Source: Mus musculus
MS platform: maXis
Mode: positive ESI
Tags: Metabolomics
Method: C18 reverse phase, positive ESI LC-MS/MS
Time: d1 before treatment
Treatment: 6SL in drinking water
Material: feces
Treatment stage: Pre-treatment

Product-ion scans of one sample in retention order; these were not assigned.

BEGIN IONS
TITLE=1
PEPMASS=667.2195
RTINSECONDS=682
158.969 10
166.926 8
345.214 8
373.235 10
438.809 8
439.796 8
446.308 9
491.328 8
511.853 12
526.356 10
576.906 8
630.970 8
664.229 9
667.220 100
END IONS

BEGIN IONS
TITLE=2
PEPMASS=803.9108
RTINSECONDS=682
410.279 6
438.309 8
459.320 5
584.399 6
706.169 6
706.511 5
740.200 7
754.885 8
755.211 18
755.544 26
755.883 7
756.219 5
758.535 5
803.909 100
END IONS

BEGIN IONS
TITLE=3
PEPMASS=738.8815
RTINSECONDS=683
175.142 61
380.263 70
402.275 67
409.282 70
433.287 67
447.312 55
467.325 58
489.347 57
496.349 64
679.484 83
735.528 56
736.520 83
736.773 90
737.016 100
END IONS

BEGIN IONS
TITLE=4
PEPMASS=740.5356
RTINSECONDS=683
373.244 2
375.251 1
389.267 2
431.299 4
438.300 2
467.824 2
489.336 2
496.351 2
518.369 2
563.403 2
679.489 2
725.765 2
737.536 2
740.537 100
END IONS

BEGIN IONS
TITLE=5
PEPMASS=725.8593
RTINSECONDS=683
371.253 3
389.264 3
409.276 5
409.785 6
525.371 5
554.397 3
563.403 4
679.481 4
706.177 13
706.511 11
706.843 6
707.182 3
720.084 3
725.859 100
END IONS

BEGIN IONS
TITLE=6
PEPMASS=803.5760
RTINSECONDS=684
158.969 10
439.297 7
468.354 8
497.338 5
497.834 6
740.205 6
740.526 6
754.877 18
755.208 14
755.540 13
755.890 10
756.220 16
756.549 7
803.574 100
END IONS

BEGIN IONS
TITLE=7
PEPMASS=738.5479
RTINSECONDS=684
373.250 55
389.265 68
402.277 70
402.779 74
409.287 80
431.297 98
460.321 60
518.872 54
525.368 56
634.944 52
679.491 61
735.533 56
736.497 56
736.770 100
END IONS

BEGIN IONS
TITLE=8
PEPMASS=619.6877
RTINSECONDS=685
138.128 51
286.725 55
331.985 54
351.246 51
373.972 92
417.307 47
418.253 57
451.120 47
467.322 73
490.825 49
540.030 83
558.030 55
602.036 53
619.681 100
END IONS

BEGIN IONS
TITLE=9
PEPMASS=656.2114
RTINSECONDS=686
163.009 10
285.075 9
297.081 8
323.253 8
383.252 8
391.295 11
460.965 8
469.658 9
504.847 8
511.364 12
591.410 8
630.180 10
649.441 11
656.209 100
END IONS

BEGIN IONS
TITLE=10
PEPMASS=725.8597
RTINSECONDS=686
117.095 1
331.226 1
400.284 2
409.282 2
438.305 2
438.806 1
447.309 3
467.324 3
505.352 1
525.868 2
563.397 2
679.482 2
706.509 2
725.860 100
END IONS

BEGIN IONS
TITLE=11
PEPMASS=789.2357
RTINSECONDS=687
133.091 7
460.314 6
504.334 7
540.378 6
562.392 8
621.446 6
725.518 6
725.840 6
740.198 9
740.532 48
740.864 24
741.205 7
741.541 17
789.235 100
END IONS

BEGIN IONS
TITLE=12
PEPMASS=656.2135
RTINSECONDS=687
226.963 9
323.708 8
381.751 8
389.256 7
407.277 6
426.290 7
483.390 8
491.333 7
546.385 7
621.461 8
632.600 7
634.231 7
653.048 6
656.213 100
END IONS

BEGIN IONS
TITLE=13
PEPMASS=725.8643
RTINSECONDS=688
351.242 1
380.260 1
409.286 2
438.305 1
447.311 1
467.329 3
496.353 1
505.358 2
525.375 2
526.385 1
563.403 2
621.446 2
679.486 1
725.863 100
END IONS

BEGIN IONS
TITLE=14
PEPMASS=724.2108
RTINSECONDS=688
380.259 78
389.269 87
409.283 98
438.310 87
447.312 84
467.333 95
467.830 65
496.351 100
496.850 57
505.357 52
525.373 71
525.883 52
563.401 62
721.192 53
END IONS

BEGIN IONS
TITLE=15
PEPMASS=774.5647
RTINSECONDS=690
215.173 5
259.187 5
389.266 4
438.810 6
569.400 4
725.530 11
725.860 35
726.196 29
726.531 12
726.871 7
740.292 4
754.875 4
755.223 4
774.564 100
END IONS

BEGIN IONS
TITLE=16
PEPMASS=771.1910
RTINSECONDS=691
117.096 10
313.219 11
447.317 10
525.381 9
525.885 10
569.397 8
598.928 12
725.529 93
725.866 100
726.196 74
726.528 65
726.746 10
726.866 20
769.556 10
END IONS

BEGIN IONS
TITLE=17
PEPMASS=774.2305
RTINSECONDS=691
158.970 6
380.263 4
467.330 4
467.830 4
482.335 4
725.529 37
725.863 56
726.194 28
726.259 4
726.533 25
726.867 14
727.204 5
727.540 5
774.230 100
END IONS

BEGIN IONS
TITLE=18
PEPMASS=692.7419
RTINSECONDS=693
176.117 20
221.017 21
342.231 23
451.990 21
479.341 20
503.342 23
621.135 24
645.448 20
655.942 23
656.020 21
678.224 22
680.665 23
689.481 27
692.744 100
END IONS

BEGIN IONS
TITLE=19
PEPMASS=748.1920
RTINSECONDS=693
715.247 7
725.528 79
725.862 100
726.022 7
726.197 45
726.392 6
726.536 41
726.862 18
727.199 10
734.807 6
744.884 7
745.211 7
745.870 6
746.218 6
END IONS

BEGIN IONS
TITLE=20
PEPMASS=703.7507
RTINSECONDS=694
99.086 17
117.098 19
158.971 20
375.250 19
436.662 17
440.285 16
466.320 20
480.673 17
483.462 16
526.724 17
569.401 21
667.976 16
689.495 16
703.751 100
END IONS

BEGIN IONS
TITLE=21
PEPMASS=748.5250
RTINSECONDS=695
447.316 5
715.005 6
715.511 7
725.529 78
725.866 100
726.018 6
726.090 8
726.193 72
726.530 42
726.869 15
727.217 10
744.876 9
745.202 7
745.546 11
END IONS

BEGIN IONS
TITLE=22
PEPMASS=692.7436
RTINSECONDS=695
144.083 29
337.219 20
359.246 14
449.285 14
482.344 15
504.350 15
532.351 17
564.519 16
584.397 15
598.422 18
667.493 15
678.471 23
689.892 14
692.742 100
END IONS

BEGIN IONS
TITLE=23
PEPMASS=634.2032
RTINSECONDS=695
90.984 5
158.973 6
203.074 6
359.234 5
375.253 5
397.255 5
432.287 5
468.353 5
519.383 6
579.405 5
598.412 5
620.868 5
631.475 5
634.202 100
END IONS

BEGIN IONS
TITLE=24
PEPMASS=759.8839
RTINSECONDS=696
108.090 3
186.132 4
218.119 4
244.181 5
380.259 5
431.311 5
667.825 4
707.842 4
725.523 4
734.859 4
740.207 4
740.541 8
751.208 4
759.885 100
END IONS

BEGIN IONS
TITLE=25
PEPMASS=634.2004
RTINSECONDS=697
97.043 15
158.969 22
163.003 13
221.016 18
322.198 11
351.233 14
381.772 12
397.932 12
403.264 12
431.295 17
438.224 12
607.549 15
630.678 13
634.197 100
END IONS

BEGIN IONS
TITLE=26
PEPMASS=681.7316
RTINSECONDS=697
151.093 17
381.251 12
403.266 12
446.291 11
454.304 16
460.981 13
477.933 12
489.151 12
525.382 12
591.408 12
644.948 17
667.727 12
678.729 16
681.732 100
END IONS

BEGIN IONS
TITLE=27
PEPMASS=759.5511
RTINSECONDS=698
99.085 6
266.190 4
402.276 5
438.316 4
447.312 5
460.326 5
489.342 5
496.361 5
518.364 4
519.365 4
706.178 5
740.210 5
740.271 6
759.550 100
END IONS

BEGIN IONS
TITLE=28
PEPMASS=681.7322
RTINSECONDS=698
175.144 14
271.159 12
338.204 16
418.274 14
432.293 15
455.305 11
507.345 11
543.049 11
556.377 14
606.927 16
645.205 11
676.495 11
677.809 14
681.737 100
END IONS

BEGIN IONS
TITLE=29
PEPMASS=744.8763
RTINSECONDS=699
175.143 10
438.314 10
447.313 9
467.334 10
525.362 11
525.877 10
714.764 10
725.526 31
725.862 53
726.006 10
726.198 22
726.535 23
741.200 14
744.879 100
END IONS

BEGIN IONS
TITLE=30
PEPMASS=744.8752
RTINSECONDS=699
157.108 5
215.146 5
496.843 4
554.893 5
583.985 4
692.990 7
725.524 33
725.866 26
726.191 13
726.537 9
741.206 7
741.544 8
741.874 6
744.873 100
END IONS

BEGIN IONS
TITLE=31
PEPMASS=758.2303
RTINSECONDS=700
179.123 74
375.250 75
400.281 77
402.272 93
409.278 61
433.292 73
438.316 64
460.322 100
467.329 60
489.854 60
714.741 63
723.520 59
725.495 86
737.525 61
END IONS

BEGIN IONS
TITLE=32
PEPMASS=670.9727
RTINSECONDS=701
137.032 10
163.003 14
175.079 9
197.121 9
231.063 9
299.018 9
409.286 12
432.291 9
446.306 15
634.453 11
656.329 9
667.424 19
668.445 15
670.973 100
END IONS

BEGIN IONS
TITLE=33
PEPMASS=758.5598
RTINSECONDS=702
186.130 83
244.175 100
350.225 53
403.275 55
431.299 64
433.298 43
438.297 73
460.313 51
467.322 46
518.365 56
554.392 77
605.423 65
740.263 60
755.859 44
END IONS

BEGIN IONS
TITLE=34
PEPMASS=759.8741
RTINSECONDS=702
117.094 2
375.245 2
431.293 2
433.288 2
438.302 2
447.306 4
460.312 2
460.829 2
489.338 2
489.846 2
723.507 2
737.533 2
740.513 2
759.874 100
END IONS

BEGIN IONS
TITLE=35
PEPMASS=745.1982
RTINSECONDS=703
157.127 3
389.262 4
409.278 5
438.298 4
438.798 3
447.308 4
496.342 5
496.832 2
525.366 3
725.512 5
725.847 4
726.186 3
737.523 3
745.198 100
END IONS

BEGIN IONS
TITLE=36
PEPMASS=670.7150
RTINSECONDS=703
162.999 11
301.219 11
360.222 9
411.943 8
412.278 10
446.823 14
461.084 8
497.347 11
509.286 9
526.365 11
658.640 8
667.420 17
668.423 11
670.718 100
END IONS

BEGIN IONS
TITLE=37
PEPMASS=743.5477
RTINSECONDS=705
186.129 64
380.258 56
389.263 65
409.279 59
438.296 83
438.797 63
447.312 56
467.323 100
496.343 91
496.841 65
525.362 66
554.392 58
737.530 66
740.526 84
END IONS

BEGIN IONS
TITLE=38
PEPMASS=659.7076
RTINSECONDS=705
255.108 12
275.161 10
329.699 10
408.280 11
411.940 19
481.832 11
583.909 14
584.411 11
597.430 12
645.201 12
653.414 11
656.445 18
656.954 11
659.707 100
END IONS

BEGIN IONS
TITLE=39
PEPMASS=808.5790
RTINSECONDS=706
301.698 5
351.236 8
438.303 6
460.309 9
562.396 7
583.403 6
744.852 9
745.207 7
759.544 10
759.608 6
759.877 15
760.209 16
760.553 6
808.575 100
END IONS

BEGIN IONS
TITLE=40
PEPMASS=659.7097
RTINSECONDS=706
209.846 10
255.058 17
313.208 10
395.282 10
396.758 10
415.961 10
416.950 10
474.661 11
487.994 10
491.302 10
562.370 14
584.404 13
612.924 10
659.708 100
END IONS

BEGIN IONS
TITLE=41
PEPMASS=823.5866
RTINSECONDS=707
373.268 12
430.297 15
439.791 11
468.315 11
524.374 11
584.907 10
613.765 12
671.232 11
745.534 15
759.524 11
774.541 20
775.541 12
809.816 12
823.584 100
END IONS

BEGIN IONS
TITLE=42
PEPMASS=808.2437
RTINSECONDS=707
117.095 9
172.116 7
173.905 8
359.233 12
467.318 9
489.330 9
533.374 9
759.546 15
759.867 26
760.204 23
760.543 10
760.887 11
761.552 10
808.239 100
END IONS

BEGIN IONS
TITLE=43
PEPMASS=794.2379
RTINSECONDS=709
259.176 9
375.259 14
453.316 11
482.342 13
594.399 10
641.945 14
744.719 9
744.861 23
745.203 45
745.536 34
745.867 23
746.198 18
746.542 14
794.237 100
END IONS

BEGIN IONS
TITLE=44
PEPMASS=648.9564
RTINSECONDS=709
281.183 25
351.237 24
368.214 23
371.265 23
374.244 52
375.246 30
409.777 25
440.344 24
443.160 24
453.304 25
511.346 37
562.406 39
612.433 26
648.957 100
END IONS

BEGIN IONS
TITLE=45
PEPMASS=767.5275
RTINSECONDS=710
226.959 9
294.945 8
429.190 10
718.256 13
725.863 10
744.869 73
745.088 14
745.201 100
745.534 95
745.724 9
745.870 38
746.201 25
764.226 10
764.879 15
END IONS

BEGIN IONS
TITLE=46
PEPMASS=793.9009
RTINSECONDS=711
364.242 6
402.282 6
421.188 5
453.795 5
511.354 6
540.881 6
744.008 5
744.863 34
745.202 38
745.537 50
745.646 6
745.874 21
746.194 12
793.902 100
END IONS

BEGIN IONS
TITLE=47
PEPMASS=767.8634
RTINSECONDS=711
158.971 8
186.139 5
648.697 5
729.536 5
744.868 53
745.203 100
745.431 7
745.535 51
745.868 30
746.195 8
746.530 9
764.548 10
765.087 6
765.537 10
END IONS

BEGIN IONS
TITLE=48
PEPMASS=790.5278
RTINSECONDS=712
395.265 11
409.283 11
419.321 9
438.294 12
511.344 11
540.394 9
651.435 9
744.870 89
745.201 100
745.536 86
745.868 29
746.209 9
746.867 10
785.841 8
END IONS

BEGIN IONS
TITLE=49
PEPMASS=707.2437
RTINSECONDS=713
260.185 12
342.241 12
349.188 14
366.233 12
387.257 12
425.770 12
433.765 13
623.731 12
641.174 13
670.477 12
671.208 12
703.989 12
704.269 14
707.244 100
END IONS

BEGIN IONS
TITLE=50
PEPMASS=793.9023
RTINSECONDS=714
117.094 7
409.278 4
424.285 5
460.315 5
525.376 5
534.911 4
540.376 5
641.945 5
744.864 19
745.202 38
745.540 35
745.869 13
746.213 5
793.899 100
END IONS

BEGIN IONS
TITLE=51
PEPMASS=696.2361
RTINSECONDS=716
144.083 19
221.010 22
255.061 25
273.180 17
386.248 18
409.177 17
461.308 17
518.871 16
639.624 17
656.451 16
660.473 17
692.720 18
693.249 18
696.239 100
END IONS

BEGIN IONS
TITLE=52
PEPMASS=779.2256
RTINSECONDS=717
157.119 7
179.123 6
233.186 6
373.244 9
489.333 9
489.849 6
496.345 10
496.856 6
525.365 7
577.407 7
583.416 8
745.114 7
759.885 9
779.226 100
END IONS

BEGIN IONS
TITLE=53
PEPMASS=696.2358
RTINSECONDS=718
151.091 16
253.836 12
402.267 10
424.286 15
435.962 17
440.957 11
455.957 10
459.308 15
483.844 10
494.175 11
518.369 12
568.367 13
659.745 10
696.235 100
END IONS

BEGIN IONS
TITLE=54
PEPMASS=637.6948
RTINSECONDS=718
158.971 27
328.257 21
333.197 19
373.248 28
417.266 20
467.336 18
467.826 19
489.335 19
509.854 18
551.465 18
554.878 20
622.936 18
630.326 18
637.698 100
END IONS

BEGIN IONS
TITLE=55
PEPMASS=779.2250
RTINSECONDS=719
115.083 4
174.076 3
223.820 4
237.169 3
317.200 3
402.278 5
460.311 5
467.328 4
489.348 5
525.366 3
679.491 4
718.506 3
766.302 3
779.222 100
END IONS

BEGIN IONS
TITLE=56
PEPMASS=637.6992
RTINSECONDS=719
158.101 17
158.966 17
163.004 29
196.978 16
323.205 16
351.743 18
435.265 20
439.293 16
445.180 17
568.812 17
569.894 17
602.881 20
620.433 17
637.698 100
END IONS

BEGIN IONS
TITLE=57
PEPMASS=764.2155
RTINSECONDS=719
244.164 18
314.212 12
380.266 29
398.721 12
561.380 16
603.433 12
613.417 15
699.487 15
732.718 13
744.867 18
745.199 29
745.539 31
760.878 13
764.211 100
END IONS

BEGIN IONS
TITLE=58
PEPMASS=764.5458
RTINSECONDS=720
157.132 5
467.330 11
583.918 6
612.435 6
621.442 8
642.461 5
739.933 6
744.859 12
745.197 26
745.536 15
745.870 8
746.184 8
751.000 6
764.548 100
END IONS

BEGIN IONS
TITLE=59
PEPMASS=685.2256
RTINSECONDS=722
103.081 10
328.219 13
343.234 10
371.250 9
389.256 10
438.790 9
533.859 9
648.441 9
656.726 9
656.772 9
670.626 10
681.979 9
682.238 18
685.224 100
END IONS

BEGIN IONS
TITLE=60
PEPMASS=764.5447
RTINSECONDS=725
90.979 2
117.092 2
157.109 3
186.129 2
389.256 3
409.277 2
439.303 3
467.320 3
496.336 4
496.842 4
583.905 2
612.925 2
744.865 3
764.545 100
END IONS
